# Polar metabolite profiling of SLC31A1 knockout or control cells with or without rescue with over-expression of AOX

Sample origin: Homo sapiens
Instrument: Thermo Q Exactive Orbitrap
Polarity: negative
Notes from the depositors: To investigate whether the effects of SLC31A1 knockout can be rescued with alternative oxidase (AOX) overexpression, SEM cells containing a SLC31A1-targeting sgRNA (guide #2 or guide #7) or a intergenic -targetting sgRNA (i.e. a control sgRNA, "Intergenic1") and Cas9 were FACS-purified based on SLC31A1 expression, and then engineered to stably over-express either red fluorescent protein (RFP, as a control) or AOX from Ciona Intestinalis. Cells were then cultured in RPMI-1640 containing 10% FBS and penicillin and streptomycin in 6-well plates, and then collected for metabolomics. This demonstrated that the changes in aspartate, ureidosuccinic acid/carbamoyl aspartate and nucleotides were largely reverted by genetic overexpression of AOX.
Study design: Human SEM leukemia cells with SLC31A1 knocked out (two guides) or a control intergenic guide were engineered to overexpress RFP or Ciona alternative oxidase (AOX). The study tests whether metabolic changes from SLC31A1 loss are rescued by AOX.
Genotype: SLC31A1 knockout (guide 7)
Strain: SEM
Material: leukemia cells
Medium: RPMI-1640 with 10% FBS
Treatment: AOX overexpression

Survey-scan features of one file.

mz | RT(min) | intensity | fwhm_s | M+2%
226.018 | 17.77 | 1.5e6 | 78 | -
312.915 | 17.77 | 1.1e6 | 29 | -
91.638 | 17.77 | 2.3e5 | 20 | -
140.934 | 17.77 | 1.9e5 | 13 | -
122.025 | 17.77 | 1.7e5 | 7 | -
248.895 | 17.77 | 1.5e5 | 22 | -
84.991 | 17.77 | 1.4e5 | 7 | -
74.962 | 17.77 | 1.3e5 | 13 | -
73.978 | 17.77 | 1.1e5 | 6 | -
222.927 | 17.77 | 1.1e5 | 6 | -
76.200 | 17.77 | 8.3e4 | 6 | -
355.873 | 17.77 | 7.6e4 | 7 | -
180.926 | 17.80 | 5.5e5 | 22 | -
168.962 | 17.80 | 1.7e5 | 13 | -
646.791 | 17.80 | 1.2e5 | 23 | -
285.006 | 17.80 | 8.2e4 | 8 | -
368.885 | 17.82 | 9.7e5 | 20 | -
163.994 | 17.82 | 5.7e5 | 32 | -
468.856 | 17.82 | 4.2e5 | 22 | -
458.827 | 17.82 | 1.8e5 | 22 | -
138.999 | 17.82 | 1.8e5 | 23 | -
103.413 | 17.82 | 1.7e5 | 9 | -
98.024 | 17.82 | 1.7e5 | 7 | -
315.902 | 17.82 | 1.5e5 | 13 | -
394.853 | 17.82 | 1.5e5 | 3 | -
268.974 | 17.82 | 1.2e5 | 15 | -
832.746 | 17.82 | 9.8e4 | 7 | -
335.060 | 17.82 | 7.5e4 | 6 | -
560.318 | 17.84 | 4.6e5 | 20 | -
692.786 | 17.84 | 2.2e5 | 22 | -
334.855 | 17.84 | 2.2e5 | 28 | -
571.822 | 17.84 | 1.7e5 | 19 | -
587.854 | 17.84 | 7.4e4 | 7 | -
190.955 | 17.85 | 1.2e6 | 28 | -
343.897 | 17.85 | 5.8e5 | 25 | -
246.898 | 17.85 | 4.7e5 | 23 | -
588.837 | 17.85 | 4.3e5 | 23 | -
505.849 | 17.85 | 4.1e5 | 22 | -
772.251 | 17.85 | 3.8e5 | 19 | -
633.798 | 17.85 | 3.5e5 | 17 | -
706.785 | 17.85 | 3.1e5 | 12 | -
122.972 | 17.85 | 2.2e5 | 22 | -
176.028 | 17.85 | 1.6e5 | 10 | -
199.955 | 17.85 | 1.4e5 | 9 | -
377.910 | 17.85 | 1.4e5 | 22 | -
574.822 | 17.85 | 1.4e5 | 22 | -
76.200 | 17.85 | 1.3e5 | 9 | -
417.903 | 17.85 | 1.2e5 | 17 | -
100.219 | 17.85 | 1.0e5 | 20 | -
102.990 | 17.85 | 9.4e4 | 15 | -
456.836 | 17.85 | 8.5e4 | 10 | -
228.909 | 17.86 | 2.0e5 | 29 | -
228.956 | 17.86 | 1.8e5 | 28 | -
294.932 | 17.86 | 1.1e5 | 28 | -
295.907 | 17.87 | 1.5e6 | 28 | -
758.760 | 17.87 | 1.3e6 | 22 | 17
277.925 | 17.87 | 1.0e6 | 28 | -
171.961 | 17.87 | 8.1e5 | 29 | -
864.725 | 17.87 | 7.8e5 | 22 | -
402.885 | 17.87 | 5.0e5 | 25 | -
449.862 | 17.87 | 3.2e5 | 10 | -
696.775 | 17.87 | 2.8e5 | 19 | -
812.749 | 17.87 | 2.6e5 | 18 | -
388.888 | 17.87 | 2.2e5 | 4 | -
188.949 | 17.87 | 2.2e5 | 10 | -
228.840 | 17.87 | 2.0e5 | 15 | -
683.778 | 17.87 | 1.9e5 | 10 | -
220.919 | 17.87 | 1.4e5 | 9 | -
838.732 | 17.87 | 1.2e5 | 6 | -
600.818 | 17.87 | 1.2e5 | 9 | -
294.769 | 17.87 | 1.1e5 | 26 | -
146.987 | 17.87 | 1.0e5 | 9 | -
246.981 | 17.87 | 9.2e4 | 10 | -
348.388 | 17.89 | 1.4e6 | 22 | -
296.908 | 17.89 | 7.1e5 | 27 | -
481.888 | 17.89 | 2.9e5 | 20 | -
580.314 | 17.89 | 2.9e5 | 6 | -
294.939 | 17.89 | 1.7e5 | 26 | -
844.729 | 17.89 | 1.5e6 | 19 | -
453.851 | 17.89 | 1.5e6 | 20 | -
96.988 | 17.89 | 1.4e6 | 35 | -
399.885 | 17.89 | 1.3e6 | 25 | -
482.872 | 17.89 | 1.3e6 | 23 | -
227.948 | 17.89 | 1.1e6 | 28 | -
877.714 | 17.89 | 1.1e6 | 19 | -
908.713 | 17.89 | 1.1e6 | 23 | -
206.950 | 17.89 | 9.8e5 | 35 | -
802.742 | 17.89 | 9.5e5 | 19 | -
683.444 | 17.89 | 6.1e5 | 12 | -
686.281 | 17.89 | 5.8e5 | 16 | -
860.054 | 17.89 | 5.8e5 | 18 | -
983.680 | 17.89 | 5.5e5 | 16 | -
838.064 | 17.89 | 5.3e5 | 28 | -
950.694 | 17.89 | 5.2e5 | 19 | -
375.923 | 17.89 | 5.1e5 | 25 | -
190.944 | 17.89 | 5.0e5 | 32 | -
286.891 | 17.89 | 4.5e5 | 23 | -
726.780 | 17.89 | 4.2e5 | 9 | -
270.929 | 17.89 | 4.1e5 | 26 | -
244.963 | 17.89 | 3.9e5 | 28 | -
91.639 | 17.89 | 3.8e5 | 19 | -
392.856 | 17.89 | 3.1e5 | 13 | -
620.816 | 17.89 | 3.0e5 | 13 | -
156.955 | 17.89 | 2.8e5 | 26 | -
567.832 | 17.89 | 2.3e5 | 11 | -
315.402 | 17.89 | 2.0e5 | 20 | -
266.929 | 17.89 | 1.6e5 | 21 | -
354.860 | 17.89 | 1.6e5 | 17 | -
699.778 | 17.89 | 1.5e5 | 3 | -
387.880 | 17.89 | 1.5e5 | 15 | -
718.273 | 17.89 | 1.5e5 | 9 | -
305.920 | 17.89 | 1.4e5 | 15 | -
661.451 | 17.89 | 1.2e5 | 15 | -
611.816 | 17.89 | 1.1e5 | 22 | -
555.826 | 17.89 | 1.1e5 | 18 | -
641.779 | 17.89 | 1.0e5 | 12 | -
350.930 | 17.89 | 9.6e4 | 7 | -
466.859 | 17.89 | 9.2e4 | 16 | -
242.946 | 17.89 | 7.7e4 | 18 | -
237.932 | 17.91 | 3.9e5 | 26 | -
288.888 | 17.91 | 1.5e5 | 21 | -
498.819 | 17.91 | 1.1e5 | 18 | -
256.927 | 17.92 | 1.1e6 | 26 | -
82.975 | 17.92 | 9.0e5 | 25 | -
767.419 | 17.92 | 7.3e5 | 20 | -
719.267 | 17.92 | 7.3e5 | 16 | -
522.864 | 17.92 | 6.5e5 | 23 | -
732.095 | 17.92 | 5.7e5 | 16 | -
789.409 | 17.92 | 5.5e5 | 19 | -
873.384 | 17.92 | 5.4e5 | 18 | -
633.298 | 17.92 | 5.1e5 | 19 | -
970.689 | 17.92 | 4.9e5 | 20 | -
185.976 | 17.92 | 3.6e5 | 31 | -
150.963 | 17.92 | 3.5e5 | 34 | -
772.751 | 17.92 | 3.4e5 | 20 | -
134.973 | 17.92 | 3.2e5 | 31 | -
895.374 | 17.92 | 3.0e5 | 22 | -
124.972 | 17.92 | 2.9e5 | 35 | -
779.765 | 17.92 | 2.8e5 | 7 | -
454.352 | 17.92 | 2.1e5 | 6 | -
732.430 | 17.92 | 1.9e5 | 16 | -
225.969 | 17.92 | 1.8e5 | 11 | -
103.413 | 17.92 | 1.8e5 | 7 | -
116.963 | 17.92 | 1.7e5 | 12 | -
360.895 | 17.92 | 1.4e5 | 19 | -
297.915 | 17.92 | 1.3e5 | 18 | -
540.821 | 17.92 | 1.0e5 | 4 | -
72.535 | 17.92 | 9.2e4 | 7 | -
586.820 | 17.92 | 8.7e4 | 10 | -
527.331 | 17.92 | 8.2e4 | 10 | -
667.287 | 17.92 | 7.8e4 | 7 | -
400.924 | 17.94 | 2.7e5 | 22 | -
694.805 | 17.94 | 1.5e5 | 22 | -
334.930 | 17.94 | 1.3e5 | 28 | -
253.927 | 17.94 | 1.6e6 | 29 | -
401.370 | 17.94 | 1.4e6 | 21 | -
140.978 | 17.94 | 1.3e6 | 21 | -
164.978 | 17.94 | 1.1e6 | 35 | -
296.920 | 17.94 | 7.8e5 | 29 | -
465.856 | 17.94 | 7.3e5 | 22 | -
362.892 | 17.94 | 6.6e5 | 28 | -
408.884 | 17.94 | 4.0e5 | 19 | -
789.743 | 17.94 | 2.5e5 | 7 | -
931.196 | 17.94 | 2.3e5 | 18 | -
230.948 | 17.94 | 2.1e5 | 11 | -
227.022 | 17.94 | 2.1e5 | 18 | -
165.973 | 17.94 | 1.8e5 | 22 | -
98.024 | 17.94 | 1.4e5 | 10 | -
81.991 | 17.94 | 1.2e5 | 19 | -
655.292 | 17.94 | 1.1e5 | 7 | -
396.963 | 17.94 | 8.1e4 | 13 | -
628.831 | 17.96 | 1.5e5 | 20 | -
697.443 | 17.96 | 8.2e4 | 6 | -
285.990 | 17.96 | 7.8e4 | 12 | -
164.964 | 17.97 | 8.9e5 | 32 | -
754.088 | 17.97 | 8.8e5 | 19 | -
613.302 | 17.97 | 7.2e5 | 13 | -
269.928 | 17.97 | 5.9e5 | 23 | -
295.406 | 17.97 | 5.9e5 | 15 | -
614.804 | 17.97 | 4.6e5 | 23 | -
825.231 | 17.97 | 4.0e5 | 19 | -
792.247 | 17.97 | 3.8e5 | 20 | -
878.216 | 17.97 | 2.6e5 | 9 | -
767.754 | 17.97 | 2.3e5 | 6 | -
188.930 | 17.97 | 2.3e5 | 10 | -
127.004 | 17.97 | 2.2e5 | 7 | -
898.211 | 17.97 | 2.0e5 | 12 | -
182.989 | 17.97 | 1.9e5 | 22 | -
100.002 | 17.97 | 1.7e5 | 10 | -
335.398 | 17.97 | 1.5e5 | 18 | -
85.752 | 17.97 | 1.2e5 | 6 | -
454.853 | 17.97 | 1.1e5 | 4 | -
400.654 | 17.97 | 1.1e5 | 10 | -
87.974 | 17.97 | 1.1e5 | 15 | -
526.829 | 17.99 | 7.8e5 | 17 | -
666.283 | 17.99 | 5.6e5 | 15 | -
352.863 | 17.99 | 3.4e5 | 23 | -
580.815 | 17.99 | 1.6e5 | 19 | -
184.968 | 17.99 | 1.4e6 | 34 | -
897.710 | 17.99 | 1.0e6 | 20 | -
189.943 | 17.99 | 8.3e5 | 31 | -
673.800 | 17.99 | 2.7e5 | 19 | -
825.064 | 17.99 | 2.3e5 | 6 | -
932.700 | 17.99 | 2.0e5 | 20 | -
172.958 | 17.99 | 1.7e5 | 6 | -
372.894 | 17.99 | 1.5e5 | 16 | -
420.865 | 17.99 | 1.4e5 | 13 | -
590.815 | 17.99 | 1.3e5 | 10 | -
76.200 | 17.99 | 1.2e5 | 12 | -
363.887 | 17.99 | 1.0e5 | 7 | -
480.853 | 18.01 | 8.6e5 | 23 | -
230.936 | 18.02 | 1.1e6 | 28 | -
484.851 | 18.02 | 6.8e5 | 22 | -
739.262 | 18.02 | 5.8e5 | 20 | -
228.920 | 18.02 | 5.2e5 | 29 | -
228.941 | 18.02 | 4.3e5 | 26 | -
99.006 | 18.02 | 3.0e5 | 32 | -
754.423 | 18.02 | 2.4e5 | 6 | -
489.854 | 18.02 | 2.2e5 | 18 | -
483.875 | 18.02 | 1.7e5 | 15 | -
698.277 | 18.02 | 1.5e5 | 16 | -
369.386 | 18.02 | 1.1e5 | 12 | -
189.008 | 18.02 | 1.0e5 | 7 | -
335.062 | 18.02 | 9.8e4 | 7 | -
352.946 | 18.02 | 8.8e4 | 7 | -
527.331 | 18.02 | 8.5e4 | 4 | -
272.922 | 18.04 | 1.1e6 | 16 | -
124.002 | 18.04 | 6.2e5 | 35 | -
147.963 | 18.04 | 5.6e5 | 32 | -
243.979 | 18.04 | 3.6e5 | 22 | -
720.770 | 18.04 | 2.0e5 | 19 | -
82.973 | 18.04 | 1.9e5 | 25 | -
211.953 | 18.04 | 1.8e5 | 28 | -
270.962 | 18.04 | 1.7e5 | 12 | -
378.887 | 18.04 | 1.6e5 | 12 | -
254.930 | 18.04 | 1.2e5 | 22 | -
84.991 | 18.04 | 1.2e5 | 7 | -
335.931 | 18.04 | 1.1e5 | 28 | -
87.045 | 18.04 | 8.7e4 | 7 | -
246.943 | 18.04 | 8.5e4 | 12 | -
73.727 | 18.04 | 7.8e4 | 25 | -
285.991 | 18.04 | 7.6e4 | 7 | -
334.864 | 18.06 | 1.3e5 | 10 | -
587.853 | 18.06 | 1.0e5 | 6 | -
162.967 | 18.06 | 4.9e5 | 9 | -
167.961 | 18.06 | 2.9e5 | 35 | -
168.962 | 18.06 | 2.0e5 | 19 | -
188.948 | 18.06 | 1.7e5 | 10 | -
383.889 | 18.06 | 1.7e5 | 9 | -
294.890 | 18.06 | 1.6e5 | 6 | -
228.837 | 18.06 | 1.2e5 | 7 | -
645.293 | 18.06 | 1.2e5 | 19 | -
103.028 | 18.06 | 9.9e4 | 12 | -
412.886 | 18.06 | 9.2e4 | 28 | -
73.978 | 18.06 | 9.0e4 | 7 | -
262.919 | 18.06 | 8.5e4 | 7 | -
188.956 | 18.09 | 1.3e5 | 12 | -
199.956 | 18.09 | 1.3e5 | 9 | -
162.967 | 18.14 | 4.4e5 | 9 | -
116.963 | 18.14 | 1.1e5 | 9 | -
102.990 | 18.14 | 9.7e4 | 12 | -
101.989 | 18.14 | 9.6e4 | 18 | -
726.752 | 18.16 | 2.8e5 | 10 | -
127.004 | 18.16 | 2.6e5 | 10 | -
306.922 | 18.16 | 1.3e5 | 40 | -
792.747 | 18.16 | 8.6e4 | 6 | -
641.783 | 18.16 | 8.6e4 | 7 | -
99.020 | 18.16 | 7.8e4 | 12 | -
478.858 | 18.16 | 7.6e4 | 13 | -
620.786 | 18.19 | 3.4e5 | 9 | -
746.747 | 18.19 | 3.4e5 | 9 | -
779.735 | 18.19 | 2.2e5 | 7 | -
832.715 | 18.19 | 2.1e5 | 9 | -
799.732 | 18.19 | 2.0e5 | 9 | -
200.958 | 18.19 | 1.2e5 | 19 | -
122.962 | 18.19 | 7.8e4 | 6 | -
355.873 | 18.21 | 1.1e6 | 10 | -
628.774 | 18.21 | 8.9e5 | 10 | 8
375.869 | 18.21 | 7.5e5 | 12 | -
673.770 | 18.21 | 3.7e5 | 7 | -
693.767 | 18.21 | 2.6e5 | 10 | -
668.766 | 18.21 | 2.2e5 | 10 | -
587.799 | 18.21 | 2.0e5 | 8 | -
885.700 | 18.21 | 1.4e5 | 9 | -
905.695 | 18.21 | 1.2e5 | 6 | -
808.063 | 18.21 | 1.0e5 | 7 | -
408.856 | 18.23 | 1.1e6 | 9 | -
522.806 | 18.23 | 1.1e6 | 12 | 7
409.358 | 18.23 | 9.4e4 | 9 | -
562.801 | 18.24 | 6.6e5 | 13 | 10
840.707 | 18.24 | 4.8e5 | 10 | -
946.672 | 18.24 | 2.7e5 | 10 | -
640.783 | 18.24 | 2.4e5 | 9 | -
567.802 | 18.24 | 2.1e5 | 8 | -
681.758 | 18.24 | 2.0e5 | 9 | -
701.753 | 18.24 | 2.0e5 | 6 | -
461.838 | 18.24 | 1.5e5 | 10 | -
432.874 | 18.24 | 1.4e5 | 14 | -
356.375 | 18.24 | 1.3e5 | 7 | -
807.719 | 18.24 | 1.2e5 | 7 | -
787.721 | 18.24 | 1.2e5 | 6 | -
500.824 | 18.24 | 1.0e5 | 9 | -
774.732 | 18.24 | 9.8e4 | 6 | -
694.268 | 18.24 | 9.0e4 | 7 | -
538.837 | 18.24 | 8.8e4 | 7 | -
180.958 | 18.24 | 8.7e4 | 6 | -
924.684 | 18.24 | 8.0e4 | 7 | -
312.894 | 18.24 | 7.8e4 | 15 | -
534.815 | 18.24 | 7.7e4 | 6 | -
893.687 | 18.24 | 7.5e4 | 6 | -
498.845 | 18.26 | 9.7e4 | 10 | -
457.839 | 18.26 | 7.4e4 | 11 | -
734.739 | 18.26 | 4.6e5 | 12 | -
648.770 | 18.26 | 1.5e5 | 7 | -
356.873 | 18.26 | 1.2e5 | 10 | -
656.757 | 18.26 | 1.2e5 | 9 | -
595.786 | 18.26 | 1.1e5 | 7 | -
860.702 | 18.26 | 1.1e5 | 6 | -
603.773 | 18.28 | 8.7e4 | 9 | -
284.899 | 18.29 | 4.4e5 | 14 | -
578.774 | 18.29 | 3.4e5 | 12 | 17
856.680 | 18.29 | 3.4e5 | 9 | -
286.917 | 18.29 | 3.4e5 | 15 | -
383.857 | 18.29 | 3.1e5 | 8 | -
309.894 | 18.29 | 1.8e5 | 16 | -
742.724 | 18.29 | 1.7e5 | 7 | -
392.881 | 18.29 | 1.6e5 | 13 | -
575.789 | 18.29 | 1.4e5 | 6 | -
962.645 | 18.29 | 1.3e5 | 9 | -
415.859 | 18.29 | 1.3e5 | 12 | -
709.740 | 18.29 | 1.2e5 | 7 | -
795.709 | 18.29 | 1.1e5 | 6 | -
325.925 | 18.29 | 1.1e5 | 15 | -
684.742 | 18.29 | 1.1e5 | 10 | -
469.825 | 18.29 | 9.3e4 | 10 | -
293.899 | 18.29 | 8.0e4 | 14 | -
664.744 | 18.29 | 7.8e4 | 9 | -
326.909 | 18.31 | 2.2e5 | 15 | -
689.744 | 18.31 | 1.1e5 | 7 | -
472.809 | 18.31 | 8.4e5 | 14 | 17
72.970 | 18.31 | 7.6e5 | 7 | -
363.860 | 18.31 | 4.3e5 | 9 | -
424.829 | 18.31 | 3.3e5 | 11 | -
750.715 | 18.31 | 2.7e5 | 10 | -
342.884 | 18.31 | 1.7e5 | 18 | -
636.761 | 18.31 | 1.6e5 | 9 | -
288.896 | 18.31 | 1.5e5 | 16 | -
477.811 | 18.31 | 1.0e5 | 9 | -
697.731 | 18.31 | 9.8e4 | 9 | -
700.716 | 18.31 | 8.6e4 | 14 | -
538.780 | 18.33 | 5.0e5 | 12 | -
644.748 | 18.33 | 4.1e5 | 10 | 13
285.933 | 18.33 | 2.4e5 | 17 | -
220.945 | 18.34 | 3.1e5 | 24 | -
594.748 | 18.34 | 2.0e5 | 17 | -
872.654 | 18.34 | 1.5e5 | 11 | -
766.689 | 18.34 | 1.5e5 | 14 | -
433.818 | 18.34 | 1.1e5 | 12 | -
272.901 | 18.34 | 1.0e5 | 18 | -
758.702 | 18.34 | 8.6e4 | 8 | -
811.682 | 18.34 | 8.5e4 | 6 | -
660.721 | 18.36 | 2.1e5 | 16 | -
434.814 | 18.36 | 2.0e5 | 15 | -
485.798 | 18.36 | 8.4e4 | 9 | -
583.777 | 18.36 | 7.6e4 | 10 | -
591.763 | 18.36 | 7.5e4 | 8 | -
371.848 | 18.36 | 1.9e5 | 11 | -
219.961 | 18.36 | 1.2e5 | 24 | -
246.910 | 18.36 | 1.1e5 | 17 | -
203.929 | 18.36 | 8.8e4 | 29 | -
672.730 | 18.36 | 8.8e4 | 6 | -
432.817 | 18.38 | 1.6e6 | 18 | -
554.756 | 18.38 | 3.6e5 | 24 | 21
325.868 | 18.38 | 8.8e4 | 21 | -
95.986 | 18.39 | 1.5e6 | 11 | -
448.790 | 18.39 | 8.3e5 | 20 | -
488.783 | 18.39 | 5.0e5 | 20 | -
269.901 | 18.39 | 2.0e5 | 23 | -
384.817 | 18.39 | 1.9e5 | 18 | -
450.788 | 18.39 | 1.7e5 | 20 | -
391.842 | 18.39 | 1.3e5 | 13 | -
97.984 | 18.39 | 1.2e5 | 29 | -
782.662 | 18.39 | 1.2e5 | 30 | -
888.627 | 18.39 | 1.1e5 | 15 | -
540.779 | 18.39 | 1.1e5 | 11 | -
652.735 | 18.39 | 9.5e4 | 9 | -
206.929 | 18.39 | 8.3e4 | 26 | -
713.705 | 18.39 | 7.6e4 | 6 | -
441.802 | 18.39 | 7.5e4 | 18 | -
676.697 | 18.41 | 1.5e5 | 24 | -
161.958 | 18.41 | 4.1e5 | 27 | -
180.952 | 18.41 | 2.0e5 | 27 | -
379.834 | 18.41 | 7.9e4 | 18 | -
668.708 | 18.41 | 7.9e4 | 27 | -
741.687 | 18.41 | 7.4e4 | 12 | -
302.891 | 18.44 | 1.5e5 | 26 | -
615.726 | 18.44 | 8.5e4 | 15 | -
493.785 | 18.44 | 8.2e4 | 24 | -
196.906 | 18.44 | 7.6e4 | 20 | -
382.819 | 18.46 | 7.9e5 | 20 | -
